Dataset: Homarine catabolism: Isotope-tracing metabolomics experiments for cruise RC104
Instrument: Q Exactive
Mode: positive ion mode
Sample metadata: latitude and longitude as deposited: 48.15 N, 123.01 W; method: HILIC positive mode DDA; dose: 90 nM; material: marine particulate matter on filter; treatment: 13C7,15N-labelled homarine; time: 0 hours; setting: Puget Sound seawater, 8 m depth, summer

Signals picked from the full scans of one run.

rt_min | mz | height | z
13.88 | 96.0448 | 7.1e3 | -
13.91 | 253.9646 | 2.1e4 | -
13.91 | 219.9891 | 1.2e4 | -
13.91 | 352.2591 | 1.0e4 | -
13.93 | 523.8952 | 2.0e4 | -
13.93 | 142.0478 | 1.9e4 | -
13.93 | 123.0154 | 1.4e4 | -
13.93 | 382.9580 | 1.0e4 | -
13.93 | 304.9926 | 9.7e3 | -
13.95 | 648.8843 | 1.6e4 | -
13.95 | 97.0400 | 1.1e4 | -
13.95 | 164.6117 | 1.0e4 | -
13.95 | 396.3943 | 9.5e3 | -
13.95 | 184.0372 | 9.2e3 | -
13.95 | 671.8631 | 7.1e3 | -
13.95 | 99.9709 | 7.0e3 | -
13.97 | 133.0972 | 1.3e4 | -
13.97 | 225.0372 | 1.1e4 | -
13.97 | 670.8664 | 9.7e3 | -
13.97 | 216.0052 | 8.2e3 | -
13.97 | 133.0634 | 7.4e3 | -
13.97 | 165.0120 | 7.4e3 | -
14.00 | 543.9410 | 2.0e4 | -
14.00 | 301.9516 | 1.1e4 | -
14.00 | 120.0327 | 9.7e3 | -
14.00 | 200.0446 | 8.5e3 | -
14.00 | 290.2685 | 7.8e3 | -
14.00 | 504.9119 | 7.3e3 | -
14.02 | 307.9560 | 1.6e4 | -
14.02 | 162.1276 | 1.1e4 | -
14.02 | 126.0204 | 7.8e3 | -
14.02 | 160.1443 | 7.2e3 | -
14.02 | 268.9769 | 6.9e3 | -
14.04 | 195.9743 | 3.4e4 | -
14.04 | 142.0479 | 2.0e4 | -
14.04 | 154.9477 | 1.4e4 | -
14.04 | 83.0177 | 1.3e4 | -
14.04 | 384.4026 | 8.4e3 | -
14.04 | 141.0220 | 7.5e3 | -
14.04 | 455.9612 | 7.4e3 | -
14.04 | 710.8790 | 7.4e3 | -
14.04 | 390.9392 | 7.3e3 | -
14.04 | 308.9568 | 7.0e3 | -
14.06 | 184.0318 | 1.3e4 | -
14.06 | 240.0140 | 1.0e4 | -
14.06 | 241.9989 | 7.0e3 | -
14.09 | 178.1225 | 1.1e4 | -
14.09 | 747.8298 | 9.2e3 | -
14.09 | 392.2870 | 9.0e3 | -
14.11 | 123.0656 | 1.2e4 | -
14.14 | 131.1179 | 2.3e4 | -
14.14 | 237.0007 | 9.2e3 | -
14.14 | 109.0763 | 7.5e3 | -
14.16 | 247.9602 | 1.7e4 | -
14.16 | 225.9839 | 1.1e4 | -
14.16 | 186.9608 | 8.4e3 | -
14.16 | 324.9675 | 7.0e3 | -
14.18 | 157.9793 | 3.0e4 | -
14.18 | 498.9144 | 1.1e4 | -
14.18 | 103.0869 | 8.7e3 | -
14.18 | 181.9942 | 6.9e3 | -
14.21 | 98.9950 | 3.2e4 | -
14.21 | 145.9342 | 1.2e4 | -
14.21 | 236.9531 | 1.1e4 | -
14.21 | 132.9659 | 1.1e4 | -
14.21 | 216.0052 | 9.4e3 | -
14.21 | 224.9872 | 8.6e3 | -
14.21 | 269.9737 | 8.5e3 | -
14.21 | 104.9081 | 8.1e3 | -
14.21 | 98.9889 | 7.0e3 | -
14.23 | 123.3943 | 1.7e4 | -
14.23 | 642.8870 | 1.1e4 | -
14.23 | 65.0117 | 7.2e3 | -
14.23 | 186.1852 | 7.1e3 | -
14.25 | 558.9171 | 1.2e4 | -
14.25 | 409.9840 | 9.2e3 | -
14.25 | 331.0104 | 7.7e3 | -
14.28 | 394.0063 | 1.5e4 | -
14.28 | 222.0572 | 1.5e4 | -
14.28 | 180.9974 | 8.7e3 | -
14.29 | 517.8910 | 1.4e4 | -
14.32 | 95.0495 | 4.2e4 | -
14.32 | 182.0338 | 3.0e4 | -
14.32 | 412.9471 | 1.9e4 | -
14.32 | 273.2532 | 1.0e4 | -
14.32 | 303.9587 | 9.2e3 | -
14.32 | 99.0556 | 8.8e3 | -
14.32 | 259.0079 | 7.5e3 | -
14.32 | 140.0817 | 7.2e3 | -
14.34 | 96.9577 | 2.4e4 | -
14.34 | 176.0253 | 1.0e4 | -
14.34 | 626.9092 | 9.5e3 | -
14.34 | 649.8811 | 9.2e3 | -
14.34 | 127.0172 | 9.0e3 | -
14.36 | 142.0481 | 2.2e4 | -
14.36 | 226.0341 | 1.0e4 | -
14.36 | 145.0276 | 9.9e3 | -
14.36 | 354.9772 | 9.7e3 | -
14.36 | 192.0616 | 9.6e3 | -
14.36 | 104.0372 | 9.2e3 | -
14.36 | 226.1800 | 7.9e3 | -
14.39 | 198.0117 | 1.5e4 | -
14.39 | 101.0280 | 1.3e4 | -
14.39 | 142.0036 | 8.7e3 | -
14.39 | 122.9131 | 8.5e3 | -
14.39 | 126.0204 | 7.5e3 | -
14.41 | 198.0094 | 3.8e4 | -
14.41 | 113.0712 | 8.6e3 | -
14.41 | 358.2006 | 8.4e3 | -
14.43 | 282.9694 | 3.6e4 | -
14.43 | 341.9939 | 1.3e4 | -
14.48 | 270.1479 | 2.4e4 | -
14.48 | 327.9931 | 1.8e4 | -
14.48 | 225.9796 | 1.0e4 | -
14.48 | 116.0708 | 9.7e3 | -
14.48 | 243.9777 | 7.7e3 | -
14.51 | 244.9744 | 1.5e4 | -
14.51 | 77.0392 | 1.1e4 | -
14.51 | 240.9563 | 1.1e4 | -
14.51 | 142.9384 | 1.0e4 | -
14.51 | 163.5243 | 7.8e3 | -
14.53 | 286.9665 | 1.5e4 | -
14.53 | 313.1430 | 1.2e4 | -
14.53 | 219.0472 | 8.7e3 | -
14.53 | 114.1046 | 8.3e3 | -
14.53 | 186.1852 | 8.1e3 | -
14.53 | 101.0349 | 7.9e3 | -
14.55 | 340.9440 | 1.9e4 | -
14.55 | 234.1851 | 1.5e4 | -
14.55 | 145.9854 | 8.3e3 | -
14.55 | 226.9766 | 7.2e3 | -
14.58 | 470.8809 | 3.9e4 | -
14.58 | 95.0479 | 3.0e4 | -
14.58 | 280.9575 | 1.9e4 | -
14.58 | 103.5512 | 1.3e4 | -
14.58 | 365.9573 | 1.3e4 | -
14.58 | 143.1542 | 9.6e3 | -
14.58 | 100.0396 | 9.6e3 | -
14.60 | 220.0235 | 3.4e4 | -
14.60 | 436.8784 | 2.2e4 | -
14.60 | 247.0201 | 1.6e4 | -
14.60 | 111.5410 | 1.2e4 | -
14.60 | 235.9379 | 9.5e3 | -
14.62 | 512.8955 | 1.6e4 | -
14.62 | 343.2951 | 1.6e4 | -
14.62 | 416.0788 | 1.6e4 | -
14.62 | 264.0315 | 1.3e4 | -
14.62 | 480.0134 | 1.2e4 | -
14.62 | 74.0329 | 1.2e4 | -
14.62 | 112.0997 | 1.1e4 | -
14.62 | 98.9845 | 9.1e3 | -
14.62 | 297.8971 | 7.4e3 | -
14.65 | 222.0110 | 3.0e4 | -
14.65 | 322.9461 | 3.0e4 | -
14.65 | 477.9049 | 2.5e4 | -
14.65 | 609.8618 | 2.2e4 | -
14.65 | 568.8354 | 1.8e4 | -
14.65 | 179.0095 | 1.8e4 | -
14.65 | 650.5000 | 1.8e4 | -
14.65 | 814.8998 | 1.7e4 | -
14.65 | 881.4864 | 1.4e4 | -
14.65 | 584.8130 | 1.2e4 | -
14.65 | 875.4438 | 1.1e4 | -
14.65 | 266.0105 | 1.0e4 | -
14.65 | 512.8423 | 9.8e3 | -
14.65 | 101.0794 | 7.6e3 | -
14.67 | 235.9503 | 2.9e4 | -
14.67 | 460.9822 | 2.9e4 | -
14.67 | 99.5315 | 2.8e4 | -
14.67 | 598.8921 | 2.7e4 | -
14.67 | 699.9055 | 2.6e4 | -
14.67 | 345.9885 | 2.6e4 | -
14.67 | 513.8915 | 2.2e4 | -
14.67 | 700.8550 | 2.2e4 | -
14.67 | 91.5428 | 2.0e4 | -
14.67 | 249.0182 | 1.8e4 | -
14.67 | 164.1280 | 1.7e4 | -
14.67 | 712.9519 | 1.6e4 | -
14.67 | 178.9970 | 1.5e4 | -
14.67 | 269.9258 | 1.4e4 | -
14.67 | 404.9866 | 1.4e4 | -
14.67 | 83.0393 | 1.4e4 | -
14.67 | 163.9679 | 1.3e4 | -
14.67 | 231.9943 | 1.3e4 | -
14.67 | 611.8585 | 1.1e4 | -
14.67 | 295.9877 | 1.1e4 | -
14.67 | 252.0128 | 1.1e4 | -
14.67 | 217.1068 | 1.1e4 | -
14.67 | 320.9870 | 1.0e4 | -
14.67 | 143.0035 | 7.4e3 | -
14.69 | 496.8648 | 4.1e4 | -
14.69 | 367.9704 | 4.0e4 | -
14.69 | 483.8987 | 3.2e4 | -
14.69 | 448.8986 | 3.1e4 | -
14.69 | 765.4938 | 2.7e4 | 1
14.69 | 215.0867 | 2.7e4 | -
14.69 | 461.9274 | 2.6e4 | -
14.69 | 365.0191 | 2.1e4 | -
14.69 | 585.8748 | 2.1e4 | -
14.69 | 83.0380 | 2.1e4 | -
